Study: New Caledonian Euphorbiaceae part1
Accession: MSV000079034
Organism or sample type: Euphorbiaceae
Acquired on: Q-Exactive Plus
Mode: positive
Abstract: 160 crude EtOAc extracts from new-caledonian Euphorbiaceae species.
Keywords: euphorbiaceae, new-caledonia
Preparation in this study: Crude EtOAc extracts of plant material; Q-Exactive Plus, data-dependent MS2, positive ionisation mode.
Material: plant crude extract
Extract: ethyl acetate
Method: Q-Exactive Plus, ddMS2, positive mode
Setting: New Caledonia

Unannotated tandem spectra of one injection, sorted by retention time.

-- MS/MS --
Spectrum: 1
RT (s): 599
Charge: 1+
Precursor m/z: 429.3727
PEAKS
165.091; 100 | 57.071; 17 | 163.112; 17 | 71.086; 15
149.096; 13 | 177.091; 12 | 205.122; 12 | 191.106; 11
164.083; 9 | 95.086; 8 | 85.102; 8 | 69.071; 6
81.070; 5 | 109.101; 5 | 311.295; 5 | 166.094; 5
219.138; 5 | 175.111; 5 | 173.132; 3

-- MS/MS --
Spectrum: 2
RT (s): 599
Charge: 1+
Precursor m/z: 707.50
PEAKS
495.266; 100 | 439.204; 53 | 496.270; 25 | 383.141; 14
440.207; 12 | 551.328; 11 | 57.071; 8

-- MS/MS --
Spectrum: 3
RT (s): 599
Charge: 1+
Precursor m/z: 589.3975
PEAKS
589.397; 100 | 477.272; 50 | 421.210; 34 | 533.335; 33
306.164; 22 | 289.137; 18 | 250.101; 12 | 365.146; 7
233.075; 6 | 231.098; 6 | 478.274; 5 | 247.181; 4
309.085; 4 | 534.337; 4 | 57.071; 4 | 422.213; 3
418.288; 2 | 66.032; 2

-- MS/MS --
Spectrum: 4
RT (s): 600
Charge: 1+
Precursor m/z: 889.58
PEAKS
532.243; 100 | 550.254; 100 | 610.274; 85 | 504.248; 81
549.248; 67 | 592.264; 62 | 560.238; 62 | 531.239; 57
503.244; 56 | 551.258; 47 | 609.270; 42 | 522.263; 41
516.248; 34 | 559.234; 34 | 533.246; 32 | 476.215; 31
591.261; 30 | 611.277; 26 | 521.259; 25 | 505.254; 22
486.240; 21 | 515.245; 20 | 593.267; 20 | 477.220; 19
561.241; 19 | 475.210; 19 | 548.241; 15 | 536.238; 15

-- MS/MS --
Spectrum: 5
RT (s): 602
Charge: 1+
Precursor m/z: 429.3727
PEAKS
165.091; 100 | 57.071; 17 | 163.112; 15 | 71.086; 15
177.091; 13 | 191.106; 11 | 205.122; 11 | 149.096; 10
164.083; 8 | 95.086; 8 | 81.070; 7 | 85.102; 7
219.138; 6 | 175.111; 6 | 109.101; 4 | 69.070; 4
166.095; 4 | 201.127; 4 | 311.294; 4 | 83.086; 4

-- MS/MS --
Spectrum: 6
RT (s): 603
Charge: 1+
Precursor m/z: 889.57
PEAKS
532.242; 100 | 550.253; 98 | 610.273; 77 | 504.247; 72
592.263; 59 | 549.248; 57 | 560.236; 51 | 531.239; 49
551.258; 46 | 522.261; 43 | 503.243; 42 | 609.269; 37
516.248; 35 | 476.213; 30 | 533.244; 30 | 559.233; 29
611.278; 28 | 591.260; 26 | 486.239; 24 | 505.254; 21
593.265; 20 | 515.241; 19 | 561.238; 19 | 521.261; 17
475.209; 17 | 548.240; 15 | 477.219; 15 | 536.238; 14

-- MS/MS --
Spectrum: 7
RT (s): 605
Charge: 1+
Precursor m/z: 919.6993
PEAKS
481.349; 100 | 919.699; 15 | 482.353; 10

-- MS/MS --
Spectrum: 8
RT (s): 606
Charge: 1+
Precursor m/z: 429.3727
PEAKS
165.091; 100 | 57.071; 17 | 205.122; 14 | 177.091; 14
71.086; 13 | 191.106; 13 | 163.111; 12 | 149.096; 12
81.070; 8 | 85.102; 8 | 164.083; 7 | 95.086; 6
175.112; 6 | 109.101; 5 | 69.070; 5 | 311.294; 4
201.126; 4 | 166.095; 4 | 219.137; 4 | 233.153; 3
187.112; 3

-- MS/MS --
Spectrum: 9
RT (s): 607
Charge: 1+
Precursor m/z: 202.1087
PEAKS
161.082; 100 | 120.056; 16 | 202.109; 10 | 93.045; 6
134.071; 4 | 179.092; 4 | 79.030; 4 | 121.063; 3
68.050; 3 | 175.098; 3

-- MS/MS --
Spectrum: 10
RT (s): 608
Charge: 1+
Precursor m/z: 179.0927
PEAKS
137.082; 100 | 95.061; 31 | 56.014; 25 | 97.040; 18
179.093; 18 | 136.087; 10 | 110.071; 6 | 138.102; 6
68.050; 5 | 120.056; 5

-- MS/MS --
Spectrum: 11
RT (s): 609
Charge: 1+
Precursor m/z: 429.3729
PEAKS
165.091; 100 | 57.071; 16 | 71.086; 15 | 191.106; 14
205.122; 14 | 163.112; 13 | 177.091; 13 | 149.096; 11
85.102; 9 | 164.083; 8 | 81.070; 7 | 95.086; 7
175.112; 6 | 109.101; 6 | 166.094; 5 | 311.294; 5
69.070; 5 | 83.086; 4 | 219.138; 4 | 187.111; 4

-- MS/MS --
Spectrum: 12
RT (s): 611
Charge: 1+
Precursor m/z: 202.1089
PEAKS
161.082; 100 | 120.056; 16 | 202.109; 14 | 93.045; 6
179.093; 6 | 121.064; 5 | 79.029; 5 | 119.060; 4
159.116; 4 | 134.071; 3 | 145.101; 3

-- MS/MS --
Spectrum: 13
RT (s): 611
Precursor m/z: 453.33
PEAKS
318.792; 100 | 336.802; 75 | 308.808; 69 | 285.815; 26
226.892; 25 | 325.812; 23 | 208.882; 22 | 187.036; 18
291.804; 17 | 381.799; 17 | 363.791; 17 | 326.819; 14
453.331; 13 | 307.800; 11 | 359.817; 10 | 309.816; 9
287.830; 9 | 314.818; 5 | 95.086; 5 | 269.820; 4
298.822; 4 | 341.805; 4 | 57.071; 3 | 109.101; 3
343.823; 3 | 312.799; 3

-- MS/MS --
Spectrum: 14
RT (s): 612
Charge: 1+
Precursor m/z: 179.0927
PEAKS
137.082; 100 | 95.061; 26 | 56.014; 25 | 97.040; 16
179.093; 13 | 136.087; 11 | 110.071; 7 | 138.102; 7
161.082; 6 | 97.076; 5 | 68.050; 5 | 162.102; 5
120.055; 5

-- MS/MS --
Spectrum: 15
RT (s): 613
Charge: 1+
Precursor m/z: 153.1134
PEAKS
153.113; 100 | 112.087; 77 | 136.087; 56 | 95.061; 27
111.092; 27 | 70.066; 16 | 110.071; 14 | 109.076; 12
68.050; 11 | 59.061; 11 | 71.061; 11 | 85.077; 11
111.080; 10 | 97.076; 9 | 135.091; 7 | 122.071; 7
126.102; 5 | 83.061; 3 | 137.107; 3 | 113.095; 3
69.045; 3 | 72.081; 2 | 56.050; 2 | 94.065; 2
125.107; 2

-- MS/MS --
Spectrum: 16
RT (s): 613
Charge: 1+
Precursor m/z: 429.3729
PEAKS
165.091; 100 | 57.071; 17 | 163.111; 16 | 205.122; 12
71.086; 12 | 177.091; 12 | 191.106; 11 | 149.096; 10
164.083; 9 | 85.102; 8 | 311.293; 7 | 81.070; 6
95.086; 6 | 175.112; 6 | 219.138; 5 | 109.101; 5
166.094; 4 | 69.070; 3 | 201.128; 3 | 123.117; 3
67.055; 3

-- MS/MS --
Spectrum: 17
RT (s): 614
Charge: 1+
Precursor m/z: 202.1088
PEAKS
161.082; 100 | 120.056; 16 | 202.108; 13 | 93.045; 6
121.064; 6 | 162.088; 5 | 179.092; 5 | 79.029; 4
134.071; 4 | 119.060; 4 | 68.050; 3 | 95.060; 3

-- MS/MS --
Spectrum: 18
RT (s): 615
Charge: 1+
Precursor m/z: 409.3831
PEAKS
95.086; 100 | 109.101; 60 | 81.070; 54 | 137.132; 48
123.117; 33 | 121.101; 32 | 107.086; 31 | 69.070; 31
135.117; 27 | 149.133; 26 | 231.210; 17 | 83.086; 17
119.085; 14 | 133.101; 14 | 409.380; 14 | 271.242; 13
147.117; 13 | 161.132; 13 | 175.148; 13 | 111.117; 8
163.148; 8 | 217.195; 7 | 97.102; 7 | 189.164; 6
203.179; 6 | 151.148; 6 | 93.070; 6 | 259.242; 6

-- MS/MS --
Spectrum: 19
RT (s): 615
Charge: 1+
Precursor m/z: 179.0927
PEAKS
137.082; 100 | 95.061; 29 | 56.014; 27 | 97.040; 22
179.093; 17 | 136.087; 13 | 110.072; 9 | 138.102; 8
161.082; 7 | 120.056; 5 | 97.076; 5 | 96.056; 5
68.050; 5 | 162.102; 5

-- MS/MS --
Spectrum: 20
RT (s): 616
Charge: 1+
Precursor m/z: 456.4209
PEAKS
456.420; 100 | 81.070; 20 | 60.045; 10 | 93.070; 6
95.086; 5 | 161.131; 4 | 109.101; 4 | 107.086; 4
397.382; 3 | 71.086; 3 | 85.101; 3 | 147.117; 3
121.101; 3 | 69.070; 3 | 70.066; 3 | 149.133; 3
57.070; 3 | 135.117; 3 | 105.070; 3 | 438.410; 2
97.101; 2 | 201.164; 2 | 145.101; 2 | 175.148; 2
119.086; 2 | 133.101; 2 | 67.055; 2 | 203.179; 2

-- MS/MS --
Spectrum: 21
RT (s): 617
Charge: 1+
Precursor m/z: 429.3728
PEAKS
165.091; 100 | 57.071; 15 | 163.111; 15 | 205.122; 14
71.086; 13 | 191.107; 11 | 177.091; 10 | 149.096; 9
164.083; 8 | 95.086; 8 | 85.102; 8 | 81.070; 7
311.293; 7 | 219.137; 5 | 175.111; 5 | 69.070; 5
166.094; 5 | 109.101; 4 | 121.101; 4 | 97.101; 3
173.132; 3 | 137.096; 3 | 83.086; 3 | 159.116; 3

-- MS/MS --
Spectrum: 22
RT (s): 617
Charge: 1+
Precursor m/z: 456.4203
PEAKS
456.420; 100 | 81.070; 30 | 60.045; 18 | 93.070; 8
70.066; 8 | 95.086; 8 | 147.117; 6 | 107.086; 5
135.117; 5 | 71.086; 5 | 109.102; 4 | 121.101; 4
57.071; 4 | 97.102; 4 | 161.133; 4 | 69.070; 4
133.101; 4 | 149.132; 3 | 123.117; 3 | 83.086; 3
111.117; 3 | 397.386; 3 | 438.411; 3 | 105.070; 3
82.074; 3 | 67.055; 3 | 85.102; 3 | 398.387; 2

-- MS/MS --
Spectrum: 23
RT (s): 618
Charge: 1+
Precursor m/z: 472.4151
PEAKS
454.404; 100 | 472.414; 89 | 455.409; 24 | 81.070; 24
395.367; 19 | 58.029; 19 | 95.086; 13 | 159.116; 12
111.117; 12 | 147.117; 11 | 109.101; 11 | 133.101; 10
145.101; 10 | 149.132; 9 | 60.045; 9 | 71.086; 9
107.086; 9 | 69.070; 8 | 123.117; 8 | 57.070; 8
121.101; 8 | 83.086; 8 | 85.101; 7 | 93.070; 7
135.117; 6 | 412.395; 4 | 161.132; 4 | 119.086; 4

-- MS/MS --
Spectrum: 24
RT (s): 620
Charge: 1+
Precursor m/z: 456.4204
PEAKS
456.419; 100 | 81.070; 19 | 60.045; 13 | 70.066; 6
93.070; 6 | 95.086; 6 | 438.409; 4 | 107.086; 4
147.117; 4 | 69.070; 4 | 71.086; 4 | 161.132; 4
109.101; 4 | 121.101; 3 | 397.381; 3 | 85.102; 3
57.071; 3 | 105.070; 3 | 135.117; 3 | 83.086; 3
163.148; 3 | 97.101; 3 | 175.147; 2 | 149.133; 2
133.101; 2 | 123.117; 2 | 67.055; 2 | 201.164; 2

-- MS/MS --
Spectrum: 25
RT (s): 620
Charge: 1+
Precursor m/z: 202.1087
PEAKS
161.082; 100 | 120.056; 17 | 202.108; 11 | 179.092; 7
93.045; 6 | 79.029; 6 | 162.087; 5 | 121.064; 5
134.071; 4

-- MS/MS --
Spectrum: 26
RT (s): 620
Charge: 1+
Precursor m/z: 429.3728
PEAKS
165.091; 100 | 57.070; 16 | 163.111; 15 | 177.091; 13
191.107; 13 | 205.122; 12 | 71.086; 12 | 149.096; 11
95.086; 9 | 85.101; 8 | 81.070; 8 | 164.083; 7
69.070; 6 | 219.137; 6 | 175.112; 6 | 311.294; 5
166.094; 5 | 109.101; 5 | 83.086; 4 | 137.096; 3
173.133; 3

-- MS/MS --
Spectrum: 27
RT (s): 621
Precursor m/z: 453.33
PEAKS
318.792; 100 | 336.802; 81 | 308.807; 67 | 285.814; 27
187.036; 27 | 325.810; 26 | 208.883; 23 | 291.805; 20
226.893; 20 | 381.798; 14 | 326.817; 13 | 309.814; 13
363.789; 12 | 280.868; 12 | 287.831; 10 | 359.817; 6
298.822; 6 | 219.874; 5 | 314.818; 4 | 187.021; 4
343.819; 4 | 336.762; 4 | 285.788; 4 | 319.793; 4
201.866; 4 | 274.802; 3 | 307.799; 3 | 341.804; 3

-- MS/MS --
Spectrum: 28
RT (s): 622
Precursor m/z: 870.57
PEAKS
533.255; 100 | 593.276; 56 | 592.268; 34 | 459.218; 20
519.239; 11 | 531.239; 10 | 460.224; 9 | 532.245; 6
492.252; 5 | 591.259; 4 | 577.243; 4 | 520.244; 3
461.233; 3

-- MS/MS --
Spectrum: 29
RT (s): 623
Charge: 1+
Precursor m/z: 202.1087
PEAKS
161.082; 100 | 202.109; 15 | 120.056; 14 | 93.045; 6
179.093; 5 | 79.030; 5 | 162.087; 5 | 121.064; 5
134.071; 3 | 119.060; 3

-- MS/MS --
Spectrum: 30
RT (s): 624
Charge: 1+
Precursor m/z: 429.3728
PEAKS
165.091; 100 | 163.111; 18 | 57.071; 15 | 71.086; 15
191.106; 13 | 164.083; 12 | 177.090; 11 | 205.122; 11
149.096; 11 | 85.102; 8 | 95.086; 8 | 69.070; 6
109.101; 6 | 175.112; 6 | 81.070; 5 | 219.138; 5
311.296; 5 | 97.102; 4

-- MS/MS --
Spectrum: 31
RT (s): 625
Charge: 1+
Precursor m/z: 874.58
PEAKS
534.257; 100 | 535.261; 96 | 594.276; 70 | 595.281; 66
593.272; 35 | 533.253; 34 | 536.263; 19 | 460.221; 15
461.225; 15 | 596.285; 12 | 521.243; 8 | 462.233; 7
459.215; 5 | 520.240; 5 | 165.091; 5 | 592.266; 5
519.237; 4 | 493.250; 4 | 494.257; 3 | 562.246; 3
69.070; 3 | 83.086; 3

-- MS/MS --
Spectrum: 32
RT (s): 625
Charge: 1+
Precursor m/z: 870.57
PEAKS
533.255; 100 | 593.275; 54 | 592.268; 36 | 459.217; 20
519.238; 11 | 531.239; 9 | 460.224; 9 | 532.244; 5
492.252; 5 | 461.232; 4 | 591.259; 4 | 577.245; 3

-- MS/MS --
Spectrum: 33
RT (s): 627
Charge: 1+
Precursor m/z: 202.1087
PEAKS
161.082; 100 | 120.056; 17 | 202.109; 15 | 93.045; 6
134.071; 5 | 179.093; 5 | 121.063; 3 | 162.086; 3
79.029; 3 | 175.097; 3 | 119.061; 3

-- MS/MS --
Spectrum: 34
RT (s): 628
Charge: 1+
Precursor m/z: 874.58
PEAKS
535.261; 100 | 534.258; 99 | 594.277; 75 | 595.282; 71
593.273; 37 | 533.254; 37 | 536.264; 18 | 461.226; 17
460.222; 15 | 596.285; 15 | 462.229; 9 | 521.245; 8
592.269; 7 | 459.217; 6 | 520.241; 5 | 165.091; 4
493.253; 4 | 69.070; 4 | 463.239; 4 | 167.070; 3
566.281; 3

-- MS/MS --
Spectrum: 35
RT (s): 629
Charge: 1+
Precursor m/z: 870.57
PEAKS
533.255; 100 | 593.276; 54 | 592.268; 35 | 459.217; 20
519.239; 12 | 531.239; 9 | 460.224; 9 | 532.245; 5
591.259; 5 | 492.252; 5 | 577.244; 4 | 461.232; 3
520.244; 3

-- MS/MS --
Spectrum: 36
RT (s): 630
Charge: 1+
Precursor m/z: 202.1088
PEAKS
161.082; 100 | 120.056; 15 | 202.109; 12 | 179.093; 6
79.030; 5 | 93.045; 5 | 145.101; 4 | 162.088; 4
121.064; 4 | 134.071; 3

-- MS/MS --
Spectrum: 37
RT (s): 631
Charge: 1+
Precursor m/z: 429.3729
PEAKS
165.091; 100 | 163.112; 14 | 191.106; 14 | 57.071; 13
71.086; 12 | 205.122; 12 | 177.091; 11 | 149.096; 10
164.083; 9 | 85.101; 8 | 311.294; 8 | 69.070; 7
95.086; 6 | 81.070; 6

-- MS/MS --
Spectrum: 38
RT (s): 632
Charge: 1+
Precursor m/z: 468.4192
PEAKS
81.070; 100 | 69.070; 64 | 95.086; 51 | 84.081; 42
109.101; 31 | 93.070; 30 | 107.086; 27 | 121.101; 20
135.117; 19 | 152.143; 19 | 468.420; 18 | 60.045; 15
119.086; 9 | 450.409; 9 | 147.117; 8 | 123.117; 8
67.055; 7 | 220.206; 7 | 149.132; 7 | 70.066; 7
108.081; 6 | 137.133; 6 | 133.101; 6 | 368.352; 6
83.086; 6 | 105.070; 5 | 150.128; 5 | 79.055; 5

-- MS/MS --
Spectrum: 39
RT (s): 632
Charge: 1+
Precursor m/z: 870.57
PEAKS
533.255; 100 | 593.276; 54 | 592.268; 36 | 459.218; 18
519.239; 10 | 531.240; 9 | 460.225; 9 | 532.245; 5
591.261; 4 | 492.251; 4 | 461.234; 4 | 577.248; 4
520.246; 3

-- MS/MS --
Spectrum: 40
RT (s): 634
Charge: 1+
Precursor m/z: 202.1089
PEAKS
161.082; 100 | 120.056; 16 | 202.109; 15 | 93.045; 6
79.030; 6 | 162.087; 6 | 179.093; 5 | 121.064; 4
134.071; 4

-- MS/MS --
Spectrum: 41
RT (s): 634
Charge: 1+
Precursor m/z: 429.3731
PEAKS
165.091; 100 | 57.071; 18 | 205.122; 16 | 71.086; 15
163.112; 15 | 177.091; 12 | 191.107; 10 | 311.295; 10
149.096; 9 | 164.083; 9 | 85.101; 7 | 81.070; 6
95.086; 6 | 166.095; 6 | 109.101; 6 | 219.137; 5
175.112; 4

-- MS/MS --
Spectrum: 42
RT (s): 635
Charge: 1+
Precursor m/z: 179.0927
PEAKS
137.082; 100 | 95.061; 27 | 56.014; 20 | 179.093; 17
97.040; 15 | 136.087; 11 | 110.072; 9 | 68.050; 6
162.103; 6 | 138.103; 6 | 97.076; 4

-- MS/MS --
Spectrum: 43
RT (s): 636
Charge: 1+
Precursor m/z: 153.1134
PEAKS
153.113; 100 | 112.087; 76 | 136.087; 55 | 95.061; 26
111.092; 22 | 110.072; 15 | 70.066; 13 | 59.061; 9
85.076; 9 | 109.076; 9 | 111.079; 8 | 135.091; 7
97.076; 7 | 68.050; 7 | 71.061; 6 | 58.066; 6
56.050; 6 | 122.071; 4 | 126.102; 3 | 83.061; 3
69.045; 3 | 82.065; 2 | 124.087; 2

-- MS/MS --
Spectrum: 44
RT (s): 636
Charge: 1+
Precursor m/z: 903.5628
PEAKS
460.225; 100 | 492.253; 64 | 519.239; 62 | 825.530; 52
531.238; 40 | 591.259; 34 | 505.221; 33 | 459.216; 31
461.229; 31 | 533.259; 26 | 520.243; 25 | 515.243; 23
503.244; 23 | 473.234; 23 | 547.274; 22 | 826.529; 19
635.289; 19 | 592.266; 18 | 593.277; 17 | 606.280; 15
559.232; 15 | 575.263; 14 | 485.231; 12 | 521.250; 10
532.240; 10 | 493.255; 10 | 565.241; 9 | 504.247; 9

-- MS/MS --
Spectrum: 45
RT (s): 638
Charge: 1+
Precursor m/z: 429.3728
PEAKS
165.091; 100 | 163.111; 16 | 57.071; 15 | 205.122; 13
177.091; 13 | 71.086; 12 | 191.107; 10 | 149.096; 10
164.084; 9 | 311.294; 9 | 85.102; 6 | 81.070; 6
95.086; 5 | 175.112; 5 | 109.101; 5 | 166.094; 4

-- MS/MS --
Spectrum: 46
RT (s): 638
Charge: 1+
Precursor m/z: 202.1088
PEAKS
161.082; 100 | 120.056; 16 | 202.109; 11 | 93.045; 6
179.093; 5 | 121.064; 4 | 79.029; 4 | 162.086; 4

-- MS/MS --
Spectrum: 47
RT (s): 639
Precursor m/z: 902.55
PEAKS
460.225; 100 | 492.252; 74 | 519.238; 68 | 825.530; 36
459.217; 36 | 505.221; 33 | 473.234; 25 | 635.287; 24
547.271; 23 | 533.255; 21 | 520.245; 21 | 575.267; 19
461.231; 17 | 593.274; 17 | 591.258; 17 | 606.284; 16
515.243; 14 | 503.243; 12 | 531.237; 11 | 487.246; 9
885.548; 8 | 545.255; 7 | 703.345; 6 | 809.533; 6
546.261; 6 | 477.228; 4 | 574.254; 4 | 548.275; 4

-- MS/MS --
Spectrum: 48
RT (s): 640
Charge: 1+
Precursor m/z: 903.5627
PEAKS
460.225; 100 | 492.252; 64 | 519.238; 56 | 505.219; 31
461.231; 30 | 825.529; 30 | 459.216; 28 | 520.244; 27
547.271; 20 | 635.285; 20 | 533.255; 20 | 473.233; 17
593.275; 16 | 606.283; 13 | 493.255; 12 | 575.264; 12
515.244; 10 | 826.532; 9 | 591.259; 9 | 531.238; 8
548.277; 8 | 703.346; 7 | 503.246; 6 | 487.248; 5
546.262; 5 | 506.224; 5 | 885.550; 5 | 474.238; 5

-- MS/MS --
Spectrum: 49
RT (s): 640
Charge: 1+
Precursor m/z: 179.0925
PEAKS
137.082; 100 | 95.061; 26 | 56.014; 24 | 97.040; 16
179.092; 15 | 110.071; 12 | 136.087; 11 | 162.102; 7
68.050; 6 | 105.070; 6 | 138.102; 5 | 97.076; 5
161.082; 5 | 120.055; 4 | 96.056; 4

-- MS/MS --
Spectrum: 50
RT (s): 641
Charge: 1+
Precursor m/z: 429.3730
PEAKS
165.091; 100 | 57.071; 19 | 163.111; 16 | 71.086; 14
205.122; 13 | 177.091; 12 | 149.096; 11 | 191.106; 10
311.294; 9 | 164.083; 8 | 81.070; 7 | 95.086; 7
175.111; 7 | 109.101; 6 | 69.070; 6 | 219.139; 6
85.102; 5

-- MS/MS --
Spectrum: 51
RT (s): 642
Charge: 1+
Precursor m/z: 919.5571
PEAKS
531.239; 100 | 503.243; 50 | 559.233; 47 | 591.260; 46
515.244; 27 | 504.251; 24 | 485.234; 22 | 532.243; 21
476.255; 14 | 513.228; 11 | 541.222; 10 | 81.070; 10
477.265; 8 | 659.284; 6 | 459.216; 5 | 545.248; 5
514.237; 4 | 560.236; 4 | 460.226; 4 | 518.230; 4
592.262; 4 | 311.294; 4 | 107.086; 4 | 95.086; 3
465.229; 3
